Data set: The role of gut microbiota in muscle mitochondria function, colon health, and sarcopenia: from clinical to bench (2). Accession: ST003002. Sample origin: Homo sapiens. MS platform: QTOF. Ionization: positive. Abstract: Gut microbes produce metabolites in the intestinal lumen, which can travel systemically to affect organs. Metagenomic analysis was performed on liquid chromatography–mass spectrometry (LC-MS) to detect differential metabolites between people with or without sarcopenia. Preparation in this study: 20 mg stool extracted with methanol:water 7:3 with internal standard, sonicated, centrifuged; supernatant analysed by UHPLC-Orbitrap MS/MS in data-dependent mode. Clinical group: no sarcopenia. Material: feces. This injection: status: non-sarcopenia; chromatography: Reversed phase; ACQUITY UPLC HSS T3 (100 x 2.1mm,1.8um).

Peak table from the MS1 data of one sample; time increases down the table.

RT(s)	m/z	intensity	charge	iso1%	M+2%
272	588.0	4.6e2	-	-	-
272	586.7	3.8e2	-	-	-
272	293.1	3.0e2	-	-	-
272	743.1	2.9e2	-	-	-
273	755.8	9.8e2	-	-	-
273	558.7	7.8e2	-	-	-
273	559.0	7.1e2	-	-	-
273	754.1	6.8e2	-	-	-
273	557.0	5.9e2	-	-	-
273	756.1	5.7e2	-	-	-
273	557.3	5.7e2	-	-	-
273	757.1	4.7e2	-	-	-
273	754.5	4.4e2	-	-	-
273	560.3	4.3e2	-	-	-
273	559.3	3.8e2	-	-	-
273	757.8	3.7e2	-	-	-
273	755.4	8.7e2	-	-	-
273	753.8	6.3e2	-	-	-
273	279.1	3.9e2	-	-	-
273	572.0	3.7e2	-	-	-
273	309.2	3.5e2	-	-	-
273	832.5	3.0e2	-	-	-
273	575.0	3.0e2	-	-	-
274	395.2	8.5e2	-	-	-
274	770.5	8.4e2	-	-	-
274	770.1	8.1e2	-	-	-
274	571.7	6.9e2	-	-	-
274	853.5	4.8e2	-	-	-
274	195.1	4.1e2	-	-	-
274	602.7	3.1e2	-	-	-
274	848.5	1.7e3	1	52	-
274	851.0	1.6e3	1	41	-
274	351.2	8.7e2	-	-	-
274	768.8	6.2e2	-	-	-
274	768.5	5.8e2	-	-	-
274	573.3	5.8e2	-	-	-
274	770.8	5.7e2	-	-	-
274	468.2	4.6e2	-	-	-
274	573.7	4.6e2	-	-	-
274	772.1	4.4e2	-	-	-
274	769.1	4.3e2	-	-	-
275	849.0	1.7e3	1	24	-
275	851.5	1.2e3	-	-	-
275	379.1	4.5e2	-	-	-
275	337.2	2.9e2	-	-	-
275	448.3	2.1e3	1	26	-
275	430.3	2.0e3	1	27	-
275	873.0	8.0e2	-	-	-
275	301.1	5.1e2	-	-	-
275	81.1	3.4e2	-	-	-
275	706.5	3.0e2	-	-	-
276	224.1	7.0e2	-	-	-
276	175.0	6.1e2	-	-	-
276	785.1	5.0e2	-	-	-
276	237.2	4.5e2	-	-	-
276	349.2	4.1e2	-	-	-
276	914.6	4.1e2	-	-	-
276	915.1	3.4e2	-	-	-
276	87.0	3.4e2	-	-	-
276	181.0	2.0e3	-	-	-
276	607.3	1.9e3	1	37	27
276	639.3	1.5e3	1	34	-
276	180.1	1.2e3	-	-	-
276	357.1	1.2e3	-	-	-
276	216.0	1.0e3	-	-	-
276	871.0	9.0e2	-	-	-
276	301.2	8.7e2	-	-	-
276	194.1	8.5e2	-	-	-
276	873.5	8.2e2	-	-	-
276	166.1	7.7e2	-	-	-
276	621.3	7.6e2	-	-	-
276	235.0	7.2e2	-	-	-
276	151.1	6.4e2	-	-	-
276	257.0	5.6e2	-	-	-
276	245.1	4.7e2	-	-	-
276	309.2	3.9e2	-	-	-
276	253.1	3.8e2	-	-	-
276	333.2	3.8e2	-	-	-
276	224.2	3.7e2	-	-	-
276	875.5	3.5e2	-	-	-
276	223.1	3.2e2	-	-	-
277	325.2	9.9e2	-	-	-
277	870.5	9.7e2	1	55	-
277	468.3	4.5e2	-	-	-
277	799.8	4.4e2	-	-	-
277	874.0	4.0e2	-	-	-
277	797.8	2.8e2	-	-	-
277	163.1	1.7e3	-	-	-
277	623.3	5.3e2	-	-	-
277	893.0	5.3e2	-	-	-
277	895.0	5.1e2	-	-	-
278	892.5	6.6e2	-	-	-
278	895.5	5.0e2	-	-	-
279	589.3	1.1e3	1	33	-
279	610.3	3.0e2	-	-	-
279	335.2	5.8e2	-	-	-
280	315.6	4.6e2	-	-	-
281	183.1	4.6e2	-	-	-
281	315.1	9.9e2	-	-	-
281	306.2	4.0e2	-	-	-
283	621.3	1.2e3	-	-	-
284	931.5	4.2e2	-	-	-
285	341.1	1.0e3	-	-	-
285	909.5	6.7e2	1	60	-
285	335.2	4.7e2	-	-	-
285	357.1	4.2e2	-	-	-
285	357.1	3.6e2	-	-	-
287	635.3	5.4e2	-	-	-
288	321.1	4.9e2	-	-	-
288	261.1	2.8e2	-	-	-
290	643.3	6.7e2	1	51	-
291	229.1	4.2e2	-	-	-
291	87.0	3.2e2	-	-	-
291	181.1	2.7e2	-	-	-
292	307.2	2.7e2	-	-	-
292	83.0	3.2e2	-	-	-
292	463.3	3.0e2	-	-	-
293	369.2	3.9e2	-	-	-
294	94.0	4.5e2	-	-	-
295	209.1	2.1e3	-	-	-
296	751.4	1.8e3	-	-	-
296	301.2	1.4e3	1	22	-
296	403.2	1.0e3	-	-	-
296	232.1	7.9e2	-	-	-
296	240.1	5.1e2	-	-	-
296	194.1	3.5e2	-	-	-
296	608.3	8.1e2	1	37	-
297	207.2	4.6e2	-	-	-
297	351.2	5.3e2	-	-	-
297	261.1	4.1e2	-	-	-
297	100.0	4.0e2	-	-	-
297	251.2	2.8e2	-	-	-
298	339.0	4.5e2	-	-	-
298	623.3	7.9e2	-	-	-
299	482.2	2.6e2	-	-	-
300	309.2	5.8e2	-	-	-
301	195.1	8.0e2	-	-	-
301	107.1	4.8e2	-	-	-
302	163.1	1.1e3	-	-	-
302	229.1	4.1e2	-	-	-
302	81.1	3.4e2	-	-	-
302	605.3	3.2e2	-	-	-
302	281.2	3.2e2	-	-	-
302	303.2	2.4e2	-	-	-
302	89.1	6.0e2	-	-	-
302	95.1	2.9e2	-	-	-
303	143.0	6.9e2	-	-	-
303	193.1	4.4e2	-	-	-
303	251.2	4.0e2	-	-	-
303	339.0	3.6e2	-	-	-
303	349.2	4.4e2	-	-	-
303	331.2	4.1e2	-	-	-
304	95.1	3.5e2	-	-	-
304	418.2	3.5e2	-	-	-
304	255.2	3.3e2	-	-	-
304	351.1	3.2e2	-	-	-
304	633.3	7.3e2	-	-	-
304	342.2	4.4e2	-	-	-
304	181.1	3.9e2	-	-	-
304	590.3	3.4e2	-	-	-
304	211.1	3.3e2	-	-	-
305	387.2	8.2e2	-	-	-
305	355.2	4.6e2	-	-	-
305	237.1	4.4e2	-	-	-
305	253.1	4.4e2	-	-	-
305	94.0	3.9e2	-	-	-
305	235.1	6.0e2	-	-	-
305	213.1	4.5e2	-	-	-
305	251.2	4.0e2	-	-	-
305	211.2	3.6e2	-	-	-
306	545.3	2.0e3	1	38	-
306	107.1	5.1e2	-	-	-
306	452.3	4.6e2	-	-	-
306	325.2	3.4e2	-	-	-
306	263.0	4.5e2	-	-	-
306	279.2	3.6e2	-	-	-
306	239.2	3.2e2	-	-	-
307	113.1	3.6e2	-	-	-
307	221.1	2.8e2	-	-	-
307	494.3	1.0e3	-	-	-
307	207.2	3.6e2	-	-	-
308	317.1	2.7e2	-	-	-
308	114.1	7.2e2	-	-	-
308	98.1	7.1e2	-	-	-
308	345.1	6.2e2	-	-	-
308	242.1	4.7e2	-	-	-
308	251.2	4.3e2	-	-	-
308	146.1	4.3e2	-	-	-
308	635.2	4.3e2	-	-	-
309	306.1	1.3e3	-	-	-
309	162.0	1.2e3	-	-	-
309	375.2	1.1e3	-	-	-
309	349.2	6.1e2	-	-	-
309	575.2	3.5e2	-	-	-
309	259.1	1.0e3	-	-	-
309	347.2	5.1e2	-	-	-
309	133.0	4.2e2	-	-	-
309	265.1	3.9e2	-	-	-
310	543.3	1.2e3	1	37	-
310	163.1	9.6e2	-	-	-
310	331.2	3.5e2	-	-	-
310	158.0	2.2e2	-	-	-
310	301.1	3.0e2	-	-	-
311	577.3	1.8e3	1	33	-
311	225.1	5.0e2	-	-	-
311	113.1	3.5e2	-	-	-
311	108.0	3.9e2	-	-	-
311	83.0	3.4e2	-	-	-
312	209.1	4.7e2	-	-	-
312	307.2	4.7e2	-	-	-
312	253.1	4.4e2	-	-	-
312	387.2	1.8e3	-	-	-
312	355.2	5.7e2	-	-	-
312	261.1	5.1e2	-	-	-
312	210.1	5.0e2	-	-	-
312	365.2	4.8e2	-	-	-
312	339.2	2.5e2	-	-	-
313	575.3	1.7e3	1	34	-
313	107.1	5.0e2	-	-	-
313	281.2	3.5e2	-	-	-
313	407.3	1.3e3	-	-	-
313	429.3	1.2e3	1	33	-
313	579.3	3.1e2	-	-	-
314	95.1	5.4e2	-	-	-
314	307.2	5.3e2	-	-	-
314	211.2	4.6e2	-	-	-
314	251.2	4.4e2	-	-	-
314	349.2	4.1e2	-	-	-
314	573.2	4.4e2	-	-	-
314	563.4	3.9e2	-	-	-
314	325.2	3.7e2	-	-	-
314	255.2	3.4e2	-	-	-
315	375.1	1.5e3	-	-	-
315	267.2	6.4e2	-	-	-
315	706.4	6.0e2	1	52	-
315	377.1	5.8e2	-	-	-
315	279.2	3.9e2	-	-	-
315	207.1	3.7e2	-	-	-
315	450.2	1.8e3	-	-	-
315	472.2	9.1e2	-	-	-
315	309.2	7.2e2	-	-	-
315	307.2	5.8e2	-	-	-
315	81.1	4.4e2	-	-	-
315	603.3	2.5e2	-	-	-
316	303.2	5.8e2	-	-	-
316	249.1	4.7e2	-	-	-
316	561.3	3.9e2	-	-	-
316	107.1	3.4e2	-	-	-
316	373.3	9.9e2	-	-	-
316	180.1	5.5e2	-	-	-
316	321.2	3.7e2	-	-	-
316	629.3	2.5e2	-	-	-
317	431.1	5.4e2	-	-	-
317	267.2	5.2e2	-	-	-
317	614.3	3.4e2	-	-	-
317	283.2	3.3e2	-	-	-
317	296.1	1.4e3	-	-	-
317	377.1	4.8e2	-	-	-
317	81.1	4.4e2	-	-	-
317	608.3	3.5e2	-	-	-
318	291.2	2.5e2	-	-	-
318	251.2	4.7e2	-	-	-
318	207.2	3.2e2	-	-	-
318	344.2	3.0e2	-	-	-
319	377.2	8.5e2	-	-	-
319	323.2	5.6e2	-	-	-
319	319.2	4.7e2	-	-	-
319	349.2	4.1e2	-	-	-
319	85.1	3.4e2	-	-	-
319	210.1	7.8e2	-	-	-
319	127.1	3.2e2	-	-	-
320	101.9	1.4e3	-	-	-
320	301.2	8.8e2	-	-	-
320	496.3	6.6e2	-	-	-
320	309.2	6.2e2	-	-	-
320	569.3	4.0e2	-	-	-
320	239.2	3.9e2	-	-	-
320	83.0	3.7e2	-	-	-
320	325.2	3.6e2	-	-	-
320	317.1	4.3e2	-	-	-
321	200.2	7.5e2	-	-	-
321	305.2	4.3e2	-	-	-
321	227.2	4.8e2	-	-	-
321	351.2	3.5e2	-	-	-
321	561.3	2.7e2	-	-	-
321	103.0	2.6e2	-	-	-
322	180.1	4.2e2	-	-	-
322	448.3	3.8e2	-	-	-
322	222.1	3.7e2	-	-	-
322	378.2	3.2e2	-	-	-
322	545.3	2.0e3	1	35	-
322	195.1	5.9e2	-	-	-
322	609.3	3.6e2	-	-	-
323	107.1	5.2e2	-	-	-
323	95.1	4.3e2	-	-	-
323	81.1	4.1e2	-	-	-
323	300.2	3.1e2	-	-	-
323	281.2	4.0e2	-	-	-
323	295.2	2.7e2	-	-	-
324	298.1	1.2e3	-	-	-
324	216.2	4.7e2	-	-	-
324	367.2	4.5e2	-	-	-
324	193.1	2.9e2	-	-	-
324	283.2	3.4e2	-	-	-
325	187.1	2.9e2	-	-	-
325	108.0	2.8e2	-	-	-
326	497.3	3.1e2	-	-	-
326	543.3	6.9e2	-	-	-
327	379.1	9.0e2	-	-	-
327	466.2	9.3e2	-	-	-
327	265.2	6.6e2	-	-	-
327	488.2	4.7e2	-	-	-
327	95.1	3.8e2	-	-	-
327	235.1	3.3e2	-	-	-
328	267.2	6.0e2	-	-	-
328	377.2	4.4e2	-	-	-
328	83.0	3.4e2	-	-	-
329	429.3	1.4e3	1	28	-
329	835.5	1.1e3	1	38	-
329	389.3	6.3e2	-	-	-
330	334.3	6.8e2	-	-	-
330	178.1	5.1e2	-	-	-
330	306.2	5.1e2	-	-	-
330	609.3	4.0e2	-	-	-
332	274.1	8.1e2	-	-	-
333	331.2	4.4e2	-	-	-
333	237.1	3.4e2	-	-	-
333	395.2	7.6e2	-	-	-
334	257.0	1.4e3	-	-	-
334	265.2	7.1e2	-	-	-
334	203.2	6.2e2	-	-	-
334	395.3	4.0e2	-	-	-
334	95.1	3.8e2	-	-	-
334	207.1	3.7e2	-	-	-
334	189.2	3.7e2	-	-	-
334	337.2	1.1e3	-	-	-
334	393.2	7.2e2	-	-	-
334	333.1	6.4e2	-	-	-
334	267.2	6.0e2	-	-	-
334	561.3	4.1e2	-	-	-
334	251.1	3.3e2	-	-	-
335	300.2	1.2e3	-	-	-
335	211.1	5.4e2	-	-	-
335	229.1	3.8e2	-	-	-
335	241.0	2.8e2	-	-	-
335	247.2	2.6e2	-	-	-
336	298.1	1.0e3	-	-	-
336	315.2	4.8e2	-	-	-
336	391.2	9.2e2	-	-	-
336	309.2	6.7e2	-	-	-
336	263.0	4.4e2	-	-	-
336	295.2	4.1e2	-	-	-
336	95.1	3.9e2	-	-	-
336	419.2	3.2e2	-	-	-
337	309.1	1.4e3	-	-	-
337	367.2	3.6e2	-	-	-
337	108.0	3.3e2	-	-	-
337	181.0	1.3e3	-	-	-
337	349.2	4.3e2	-	-	-
337	225.2	3.1e2	-	-	-
338	319.2	1.1e3	-	-	-
338	317.1	9.2e2	-	-	-
338	265.2	8.1e2	-	-	-
338	473.2	6.7e2	-	-	-
338	365.2	5.5e2	-	-	-
338	339.0	5.3e2	-	-	-
338	279.2	4.6e2	-	-	-
338	213.1	3.1e2	-	-	-
338	130.0	9.2e2	-	-	-
338	371.2	8.3e2	-	-	-
338	369.2	8.0e2	-	-	-
338	307.2	5.6e2	-	-	-
338	239.2	4.9e2	-	-	-
338	251.2	4.9e2	-	-	-
338	111.0	4.8e2	-	-	-
338	93.1	4.2e2	-	-	-
338	186.1	3.5e2	-	-	-
338	635.3	3.1e2	-	-	-
339	223.1	1.0e3	-	-	-
339	205.0	8.8e2	-	-	-
339	349.2	8.0e2	-	-	-
339	573.2	7.4e2	1	36	-
339	457.2	5.4e2	-	-	-
339	351.2	3.9e2	-	-	-
339	407.1	3.8e2	-	-	-
339	427.3	9.8e2	-	-	-
339	305.2	6.8e2	-	-	-
339	107.1	4.7e2	-	-	-
339	253.1	2.9e2	-	-	-
340	718.3	1.1e3	1	38	-
340	360.1	9.9e2	-	-	-
340	281.2	4.3e2	-	-	-
340	89.1	3.9e2	-	-	-
340	235.1	3.6e2	-	-	-
341	361.1	1.9e3	-	-	-
341	105.0	5.7e2	-	-	-
341	309.2	5.4e2	-	-	-
341	127.1	2.7e2	-	-	-
341	295.2	4.8e2	-	-	-
341	263.2	2.6e2	-	-	-
